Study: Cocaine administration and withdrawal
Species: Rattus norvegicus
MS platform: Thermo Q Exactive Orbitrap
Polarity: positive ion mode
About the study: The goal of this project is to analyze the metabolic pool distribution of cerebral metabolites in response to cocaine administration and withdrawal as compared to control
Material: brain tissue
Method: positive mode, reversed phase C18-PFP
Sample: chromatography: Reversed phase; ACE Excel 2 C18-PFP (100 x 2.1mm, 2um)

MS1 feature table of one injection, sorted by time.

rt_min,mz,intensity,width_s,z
5.97,153.2,9.7e4,3,-
5.97,528.8,7.4e4,4,-
5.97,497.2,5.0e4,5,-
5.97,530.0,4.9e4,4,-
5.97,680.9,3.5e4,4,-
5.97,456.1,3.2e4,6,-
5.97,882.9,2.7e4,2,-
5.97,625.2,1.2e5,2,1
5.97,605.3,3.8e4,7,-
5.97,422.2,3.7e4,5,-
5.97,530.8,3.1e4,4,-
5.97,526.3,2.8e4,7,-
5.98,528.1,8.4e4,4,-
5.98,426.2,6.2e4,5,-
5.98,494.8,5.3e4,3,-
5.98,413.9,3.6e4,5,-
5.98,688.5,3.2e4,3,-
5.98,429.5,3.0e4,6,-
5.99,507.3,7.3e4,3,1
5.99,427.2,6.6e4,2,-
5.99,505.2,6.5e4,4,-
5.99,689.6,5.8e4,5,-
5.99,506.3,4.2e4,3,-
5.99,283.2,3.2e4,2,-
5.99,735.6,2.8e4,3,-
5.99,527.1,3.5e4,6,-
5.99,534.3,3.0e4,6,-
6.00,660.3,7.1e4,9,-
6.00,522.3,5.8e4,7,-
6.00,691.4,4.6e4,5,-
6.00,894.3,3.7e4,2,-
6.00,533.3,3.4e4,6,-
6.00,722.4,3.1e4,10,-
6.00,308.9,2.9e4,5,-
6.00,370.5,2.8e4,3,-
6.00,593.4,2.8e4,15,-
6.00,949.2,2.7e4,8,-
6.00,927.3,2.7e4,7,-
6.01,692.5,4.0e4,4,-
6.01,595.4,3.8e4,11,-
6.01,424.3,3.8e4,3,-
6.01,428.6,3.6e4,5,-
6.01,535.2,3.1e4,8,-
6.01,601.9,2.8e4,5,-
6.01,599.2,2.7e4,5,-
6.02,384.8,3.6e4,3,-
6.02,302.9,3.6e4,4,-
6.02,606.2,3.6e4,4,-
6.02,698.0,3.3e4,8,-
6.02,576.6,2.9e4,7,-
6.02,390.2,2.8e4,11,-
6.02,325.0,2.7e4,6,-
6.02,254.1,5.6e4,5,-
6.02,273.0,4.7e4,5,-
6.02,316.7,3.8e4,4,-
6.02,819.4,3.6e4,16,-
6.02,607.4,2.9e4,4,-
6.03,262.8,1.1e5,2,-
6.03,334.7,9.6e4,4,1
6.03,274.1,9.1e4,4,-
6.03,609.5,7.7e4,4,-
6.03,203.0,7.4e4,5,-
6.03,313.9,7.0e4,7,-
6.03,260.5,6.9e4,3,-
6.03,286.5,4.6e4,4,-
6.03,532.1,4.3e4,5,-
6.03,382.8,4.1e4,4,-
6.03,563.9,3.9e4,5,-
6.03,554.0,3.7e4,3,-
6.03,229.0,3.6e4,6,-
6.03,391.0,3.3e4,9,-
6.03,248.2,3.2e4,5,-
6.03,317.9,3.1e4,4,-
6.03,698.3,3.1e4,5,-
6.03,191.1,2.8e4,5,-
6.03,551.9,2.8e4,13,-
6.03,307.9,2.7e4,4,-
6.03,314.7,1.1e5,5,-
6.03,251.1,9.2e4,15,-
6.03,274.9,8.6e4,6,1
6.03,254.8,7.9e4,7,-
6.03,287.5,7.0e4,3,-
6.03,313.0,6.8e4,5,-
6.03,242.9,5.7e4,4,-
6.03,273.5,5.6e4,5,-
6.03,249.0,4.2e4,3,-
6.03,315.9,4.1e4,5,-
6.03,256.0,4.0e4,18,-
6.03,424.7,3.9e4,3,-
6.03,320.8,3.9e4,5,-
6.03,536.2,3.9e4,5,-
6.03,356.4,3.4e4,4,-
6.03,550.4,3.2e4,4,-
6.03,318.8,3.0e4,8,-
6.03,523.3,3.0e4,13,-
6.03,681.4,2.9e4,12,-
6.03,561.7,2.9e4,5,-
6.03,299.0,2.8e4,5,-
6.03,192.1,2.7e4,11,-
6.04,274.5,1.1e5,3,1
